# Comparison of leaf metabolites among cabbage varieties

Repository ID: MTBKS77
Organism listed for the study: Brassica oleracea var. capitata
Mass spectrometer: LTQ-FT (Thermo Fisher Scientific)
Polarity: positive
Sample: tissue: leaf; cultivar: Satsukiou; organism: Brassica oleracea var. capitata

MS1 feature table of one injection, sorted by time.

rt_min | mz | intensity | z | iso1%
38.62 | 376.021 | 9.7e3 | - | -
38.62 | 378.018 | 9.2e3 | - | -
38.65 | 380.037 | 2.1e4 | - | -
38.65 | 327.271 | 1.1e4 | - | -
38.65 | 1139.567 | 6.9e3 | - | -
38.65 | 311.995 | 6.8e3 | - | -
38.65 | 702.474 | 6.1e3 | - | -
38.69 | 852.561 | 1.4e4 | - | -
38.69 | 727.349 | 1.1e4 | - | -
38.72 | 1147.757 | 9.9e3 | - | -
38.72 | 1125.616 | 8.2e3 | - | -
38.75 | 685.467 | 1.4e4 | - | -
38.78 | 338.341 | 3.7e4 | - | -
38.78 | 811.401 | 2.5e4 | - | -
38.78 | 640.286 | 1.0e4 | - | -
38.78 | 609.236 | 8.7e3 | - | -
38.78 | 685.496 | 8.1e3 | - | -
38.78 | 834.539 | 7.8e3 | - | -
38.81 | 478.292 | 2.7e4 | - | -
38.81 | 249.206 | 1.4e4 | - | -
38.81 | 376.288 | 1.0e4 | - | -
38.81 | 726.390 | 7.5e3 | - | -
38.81 | 726.471 | 7.2e3 | - | -
38.81 | 235.165 | 5.8e3 | - | -
38.85 | 470.357 | 3.4e4 | - | -
38.85 | 541.615 | 1.3e4 | - | -
38.85 | 266.227 | 8.1e3 | - | -
38.85 | 835.487 | 7.0e3 | - | -
38.91 | 338.341 | 4.3e4 | - | -
38.91 | 419.315 | 1.3e4 | - | -
38.91 | 811.440 | 9.5e3 | - | -
38.91 | 1101.765 | 7.6e3 | - | -
38.94 | 253.086 | 4.1e4 | - | -
38.94 | 380.039 | 2.2e4 | - | -
38.94 | 1121.731 | 2.0e4 | - | -
38.94 | 641.270 | 1.5e4 | - | -
38.94 | 810.956 | 8.8e3 | - | -
38.98 | 309.997 | 1.6e4 | - | -
38.98 | 376.021 | 9.6e3 | - | -
38.98 | 628.194 | 8.7e3 | - | -
39.01 | 381.035 | 3.6e4 | - | -
39.07 | 341.250 | 1.0e4 | - | -
39.07 | 711.483 | 1.0e4 | - | -
39.10 | 818.412 | 3.2e4 | - | -
39.10 | 249.206 | 2.3e4 | - | -
39.10 | 696.468 | 1.1e4 | - | -
39.10 | 709.467 | 1.1e4 | - | -
39.10 | 780.554 | 1.0e4 | - | -
39.14 | 855.501 | 1.5e4 | - | -
39.14 | 379.043 | 1.3e4 | - | -
39.14 | 609.314 | 6.2e3 | - | -
39.17 | 419.315 | 1.4e4 | - | -
39.17 | 376.021 | 1.1e4 | - | -
39.20 | 608.267 | 1.4e4 | - | -
39.23 | 520.339 | 3.3e4 | - | -
39.23 | 308.000 | 2.1e4 | - | -
39.23 | 345.282 | 1.0e4 | - | -
39.27 | 595.472 | 9.2e3 | - | -
39.27 | 1125.608 | 7.2e3 | - | -
39.27 | 726.471 | 7.0e3 | - | -
39.27 | 685.495 | 6.8e3 | - | -
39.30 | 381.035 | 4.2e4 | 1 | 14
39.30 | 812.418 | 1.2e4 | - | -
39.33 | 1134.746 | 1.1e4 | - | -
39.33 | 223.505 | 9.8e3 | - | -
39.33 | 835.518 | 6.8e3 | - | -
39.37 | 309.997 | 1.8e4 | - | -
39.37 | 713.503 | 7.4e3 | - | -
39.37 | 714.507 | 6.3e3 | - | -
39.40 | 1218.774 | 1.2e4 | - | -
39.40 | 725.474 | 1.1e4 | - | -
39.40 | 142.097 | 8.0e3 | - | -
39.43 | 249.206 | 1.9e4 | - | -
39.43 | 339.345 | 1.7e4 | - | -
39.43 | 381.026 | 8.6e3 | - | -
39.43 | 686.452 | 7.0e3 | - | -
39.46 | 382.029 | 2.8e4 | - | -
39.46 | 779.499 | 5.9e3 | - | -
39.53 | 266.232 | 3.8e4 | - | -
39.53 | 380.037 | 2.6e4 | - | -
39.53 | 376.021 | 1.2e4 | - | -
39.53 | 540.622 | 6.4e3 | - | -
39.56 | 308.000 | 3.0e4 | - | -
39.56 | 235.185 | 1.2e4 | - | -
39.56 | 811.902 | 9.9e3 | - | -
39.56 | 236.177 | 6.9e3 | - | -
39.59 | 1102.741 | 1.1e4 | - | -
39.59 | 711.462 | 9.6e3 | - | -
39.59 | 377.049 | 8.4e3 | - | -
39.63 | 655.390 | 1.4e4 | - | -
39.63 | 1124.722 | 1.3e4 | - | -
39.63 | 729.526 | 1.2e4 | - | -
39.63 | 1118.793 | 9.4e3 | - | -
39.66 | 726.377 | 1.4e4 | - | -
39.69 | 610.273 | 1.2e4 | - | -
39.69 | 1139.566 | 1.1e4 | - | -
39.69 | 817.514 | 1.0e4 | - | -
39.69 | 615.405 | 8.1e3 | - | -
39.69 | 359.261 | 7.0e3 | - | -
39.73 | 253.086 | 2.8e4 | - | -
39.73 | 493.117 | 1.6e4 | - | -
39.73 | 699.460 | 7.6e3 | - | -
39.73 | 695.432 | 6.6e3 | - | -
39.79 | 551.328 | 6.4e3 | - | -
39.82 | 339.345 | 2.2e4 | - | -
39.82 | 810.939 | 1.3e4 | - | -
39.82 | 780.555 | 1.2e4 | - | -
39.82 | 685.496 | 1.0e4 | - | -
39.82 | 1101.633 | 1.0e4 | - | -
39.86 | 843.455 | 1.0e4 | - | -
39.86 | 376.287 | 9.9e3 | - | -
39.86 | 1317.755 | 9.0e3 | - | -
39.86 | 710.451 | 7.5e3 | - | -
39.89 | 520.340 | 5.0e4 | 1 | 24
39.89 | 266.232 | 4.0e4 | - | -
39.89 | 1101.768 | 1.1e4 | - | -
39.89 | 1102.621 | 1.1e4 | - | -
39.89 | 696.468 | 1.1e4 | - | -
39.89 | 540.622 | 8.5e3 | - | -
39.92 | 480.157 | 1.4e4 | - | -
39.96 | 855.501 | 1.2e4 | - | -
39.96 | 565.350 | 1.1e4 | - | -
39.96 | 709.496 | 9.9e3 | - | -
39.96 | 311.995 | 7.4e3 | - | -
39.96 | 711.480 | 5.6e3 | - | -
39.99 | 224.185 | 1.1e4 | - | -
39.99 | 708.489 | 6.5e3 | - | -
40.02 | 198.185 | 1.2e4 | - | -
40.02 | 728.366 | 1.0e4 | - | -
40.02 | 685.507 | 7.9e3 | - | -
40.05 | 1119.768 | 1.1e4 | - | -
40.05 | 640.287 | 1.0e4 | - | -
40.05 | 1218.775 | 1.0e4 | - | -
40.05 | 727.328 | 7.7e3 | - | -
40.08 | 1146.755 | 1.3e4 | - | -
40.08 | 540.927 | 1.0e4 | - | -
40.12 | 339.345 | 3.5e4 | - | -
40.12 | 338.346 | 7.7e3 | - | -
40.15 | 1140.569 | 6.7e3 | - | -
40.18 | 309.997 | 2.0e4 | - | -
40.18 | 834.540 | 1.7e4 | - | -
40.18 | 726.473 | 6.8e3 | - | -
40.21 | 818.914 | 1.7e4 | - | -
40.21 | 779.527 | 1.2e4 | - | -
40.21 | 811.902 | 1.0e4 | - | -
40.25 | 343.266 | 1.1e4 | - | -
40.25 | 810.956 | 7.6e3 | - | -
40.25 | 699.461 | 6.5e3 | - | -
40.28 | 664.465 | 9.0e3 | - | -
40.31 | 1101.617 | 1.8e4 | - | -
40.31 | 545.943 | 1.6e4 | - | -
40.31 | 345.282 | 1.2e4 | - | -
40.31 | 626.279 | 7.9e3 | - | -
40.34 | 309.997 | 2.0e4 | - | -
40.34 | 612.290 | 1.0e4 | - | -
40.37 | 811.402 | 2.6e4 | - | -
40.37 | 707.433 | 1.6e4 | - | -
40.37 | 712.489 | 1.3e4 | - | -
40.37 | 725.476 | 1.3e4 | - | -
40.37 | 713.503 | 1.1e4 | - | -
40.41 | 541.281 | 3.8e4 | - | -
40.41 | 315.093 | 2.0e4 | - | -
40.41 | 235.185 | 1.1e4 | - | -
40.43 | 378.018 | 1.2e4 | - | -
40.43 | 609.238 | 1.1e4 | - | -
40.43 | 595.472 | 1.0e4 | - | -
40.46 | 446.254 | 4.1e4 | - | -
40.46 | 867.372 | 3.1e4 | - | -
40.46 | 794.236 | 2.6e4 | - | -
40.46 | 1018.020 | 2.1e4 | - | -
40.46 | 694.452 | 1.9e4 | - | -
40.46 | 389.112 | 1.7e4 | - | -
40.46 | 223.509 | 1.1e4 | - | -
40.46 | 433.234 | 1.1e4 | - | -
40.46 | 378.049 | 7.5e3 | - | -
40.49 | 649.385 | 4.8e4 | 1 | 49
40.49 | 415.207 | 4.6e4 | - | -
40.49 | 432.225 | 3.7e4 | - | -
40.49 | 460.269 | 2.3e4 | - | -
40.49 | 790.202 | 1.9e4 | 1 | 41
40.49 | 299.149 | 1.8e4 | - | -
40.49 | 376.306 | 1.7e4 | - | -
40.49 | 532.272 | 1.3e4 | - | -
40.49 | 847.398 | 1.1e4 | - | -
40.52 | 1123.718 | 2.6e4 | 1 | 59
40.52 | 1118.793 | 9.8e3 | - | -
40.55 | 380.039 | 2.3e4 | - | -
40.55 | 532.348 | 2.2e4 | - | -
40.55 | 446.240 | 8.8e3 | - | -
40.57 | 610.211 | 1.6e4 | - | -
40.67 | 565.350 | 1.4e4 | - | -
40.67 | 359.261 | 9.9e3 | - | -
40.67 | 725.437 | 9.4e3 | - | -
40.70 | 628.194 | 1.3e4 | - | -
40.70 | 687.487 | 9.1e3 | - | -
40.73 | 381.035 | 4.2e4 | - | -
40.73 | 253.086 | 2.7e4 | - | -
40.73 | 308.000 | 2.5e4 | - | -
40.73 | 779.527 | 2.0e4 | - | -
40.73 | 463.130 | 1.8e4 | - | -
